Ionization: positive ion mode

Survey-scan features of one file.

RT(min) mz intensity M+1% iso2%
5.30 590.076 4.3e1 32 -
5.30 525.117 3.4e1 - -
5.30 401.155 1.5e1 - -
5.30 594.062 1.3e1 - -
5.30 1042.171 1.2e1 - -
5.31 955.240 3.9e1 - -
5.31 145.925 1.4e1 - -
5.32 830.203 2.2e1 - -
5.34 845.215 1.3e1 - -
5.37 186.955 5.2e1 - -
5.40 241.884 1.2e1 - -
5.41 156.971 2.0e1 - -
5.41 159.965 1.7e1 - -
5.42 112.015 3.3e1 - -
5.42 100.508 2.0e1 - -
5.42 114.972 1.8e1 - -
5.43 186.960 6.7e1 - -
5.43 158.003 1.5e1 - -
5.44 114.967 1.3e1 - -
5.47 100.505 1.7e1 - -
5.47 685.186 1.5e1 - -
5.48 392.262 2.0e1 - -
5.49 283.156 1.5e1 - -
5.50 744.213 5.4e1 - -
5.50 111.981 2.4e1 - -
5.52 159.961 1.5e1 - -
5.53 754.256 6.7e1 - -
5.53 169.980 2.1e1 - -
5.54 760.194 1.9e1 - -
5.56 715.185 3.4e1 - -
5.56 835.233 1.8e1 - -
5.57 169.976 2.5e1 - -
5.57 285.167 2.0e1 - -
5.57 317.244 1.3e1 - -
5.58 171.995 2.0e1 - -
5.61 141.960 6.3e1 - -
5.61 110.018 2.6e1 - -
5.61 169.981 2.4e1 - -
5.62 497.197 1.3e1 - -
5.63 493.119 1.9e1 - -
5.64 719.219 5.0e1 - -
5.65 114.974 1.4e1 - -
5.67 186.957 6.6e1 - -
5.67 139.988 1.7e1 - -
5.68 156.971 1.7e1 - -
5.69 740.179 1.9e1 - -
5.69 100.506 1.7e1 - -
5.70 493.137 2.1e1 - -
5.71 169.971 1.8e1 - -
5.72 154.990 2.1e1 - -
5.72 711.190 1.8e1 - -
5.72 769.184 1.7e1 - -
5.72 139.993 1.6e1 - -
5.73 128.950 6.7e1 - -
5.74 115.968 2.2e1 - -
5.75 771.208 4.5e1 - -
5.75 149.951 1.4e1 - -
5.77 213.148 3.4e1 - -
5.78 154.985 2.6e1 - -
5.78 111.984 2.6e1 - -
5.78 145.932 2.0e1 - -
5.80 128.952 7.0e1 - -
5.80 580.137 2.9e1 - -
5.80 153.958 1.1e1 - -
5.84 182.970 2.1e1 - -
5.84 112.961 2.1e1 - -
5.84 171.990 1.5e1 - -
5.86 112.017 3.8e1 - -
5.87 169.983 2.1e1 - -
5.88 114.973 1.5e1 - -
5.89 139.040 1.8e1 - -
5.90 121.029 2.0e1 - -
5.92 358.142 2.5e1 - -
5.92 235.973 1.2e1 - -
5.94 159.968 1.7e1 - -
5.95 154.995 1.9e1 - -
5.95 143.955 1.1e1 - -
5.96 100.508 1.9e1 - -
5.98 154.991 2.4e1 - -
5.98 117.963 1.6e1 - -
5.98 745.212 1.4e1 - -
6.00 112.956 2.2e1 - -
6.00 184.982 1.8e1 - -
6.01 186.960 5.7e1 - -
6.01 169.977 1.7e1 - -
6.01 114.975 1.5e1 - -
6.02 149.947 1.2e1 - -
6.04 469.111 2.1e1 - -
6.04 159.966 1.8e1 - -
6.04 117.934 1.2e1 - -
6.05 699.199 5.9e1 - -
6.05 775.189 1.9e1 - -
6.05 139.993 1.5e1 - -
6.05 775.214 2.8e1 - -
6.06 631.170 1.3e1 - -
6.07 111.982 2.7e1 - -
6.08 186.956 5.4e1 - -
6.08 659.201 2.1e1 - -
6.09 143.961 1.5e1 - -
6.13 169.978 2.4e1 - -
6.14 689.197 4.1e1 - -
6.15 211.129 2.4e1 - -
6.15 110.016 2.2e1 - -
6.16 111.984 2.9e1 - -
6.16 145.926 1.6e1 - -
6.16 141.962 5.2e1 - -
6.21 115.964 2.5e1 - -
6.21 114.971 2.0e1 - -
6.22 186.955 5.9e1 - -
6.22 141.960 5.7e1 - -
6.22 111.982 2.8e1 - -
6.22 112.961 2.0e1 - -
6.22 100.508 2.0e1 - -
6.24 139.985 2.0e1 - -
6.25 112.016 4.2e1 - -
6.25 154.987 2.2e1 - -
6.27 131.967 1.1e1 - -
6.27 111.985 3.0e1 - -
6.28 117.960 1.5e1 - -
6.29 689.212 2.1e1 - -
6.29 111.521 1.3e1 - -
6.30 184.977 1.5e1 - -
6.30 143.955 1.4e1 - -
6.30 209.151 1.1e1 - -
6.31 161.134 2.1e1 - -
6.32 430.123 5.0e1 37 -
6.32 613.162 1.3e1 - -
6.33 149.954 1.6e1 - -
6.34 141.959 5.6e1 - -
6.35 143.960 1.3e1 - -
6.35 117.937 1.3e1 - -
6.36 139.989 2.2e1 - -
6.36 115.965 2.2e1 - -
6.38 111.517 1.7e1 - -
6.40 874.161 2.8e1 - -
6.40 177.056 1.9e1 - -
6.40 114.968 1.7e1 - -
6.40 798.284 1.4e1 - -
6.41 797.268 5.3e1 - -
6.41 154.987 2.5e1 - -
6.43 115.968 2.5e1 - -
6.44 159.963 2.2e1 - -
6.45 171.993 2.2e1 - -
6.45 269.140 1.8e1 - -
6.45 149.951 1.4e1 - -
6.46 141.960 6.3e1 - -
6.48 729.201 2.1e1 - -
6.49 419.095 2.6e1 - -
6.50 169.974 2.5e1 - -
6.51 169.980 2.0e1 - -
6.52 303.878 2.1e1 - -
6.54 186.958 6.9e1 - -
6.54 114.968 1.5e1 - -
6.55 112.015 4.2e1 - -
6.57 115.966 2.6e1 - -
6.59 149.949 1.6e1 - -
6.61 156.967 1.9e1 - -
6.62 186.957 6.9e1 - -
6.62 159.959 1.8e1 - -
6.62 315.230 1.3e1 - -
6.63 154.985 2.7e1 - -
6.65 110.018 2.7e1 - -
6.66 100.508 2.7e1 - -
6.68 171.993 2.3e1 - -
6.68 169.978 2.3e1 - -
6.69 241.887 2.3e1 - -
6.69 159.966 1.8e1 - -
6.70 149.951 1.5e1 - -
6.71 143.959 1.8e1 - -
6.71 156.970 2.2e1 - -
6.71 303.881 1.6e1 - -
6.75 112.014 4.3e1 - -
6.75 145.932 2.4e1 - -
6.75 112.960 2.2e1 - -
6.75 111.523 1.2e1 - -
6.76 117.935 1.5e1 - -
6.77 111.984 3.7e1 - -
6.78 112.018 3.3e1 - -
6.78 154.990 2.3e1 - -
6.80 169.978 2.5e1 - -
6.82 100.507 2.3e1 - -
6.83 182.982 2.8e1 - -
6.83 241.889 2.0e1 - -
6.85 115.967 3.7e1 - -
6.85 159.965 2.0e1 - -
6.85 303.880 1.7e1 - -
6.86 112.016 4.9e1 - -
6.87 114.974 1.3e1 - -
6.90 111.519 1.4e1 - -
6.92 145.929 1.9e1 - -
6.92 112.953 1.8e1 - -
6.92 236.943 1.2e1 - -
6.93 110.018 3.1e1 - -
6.93 169.974 2.1e1 - -
6.95 149.953 2.4e1 - -
6.97 154.991 2.5e1 - -
6.98 111.983 3.3e1 - -
6.99 557.158 1.6e1 - -
6.99 142.960 1.2e1 - -
7.00 149.949 1.2e1 - -
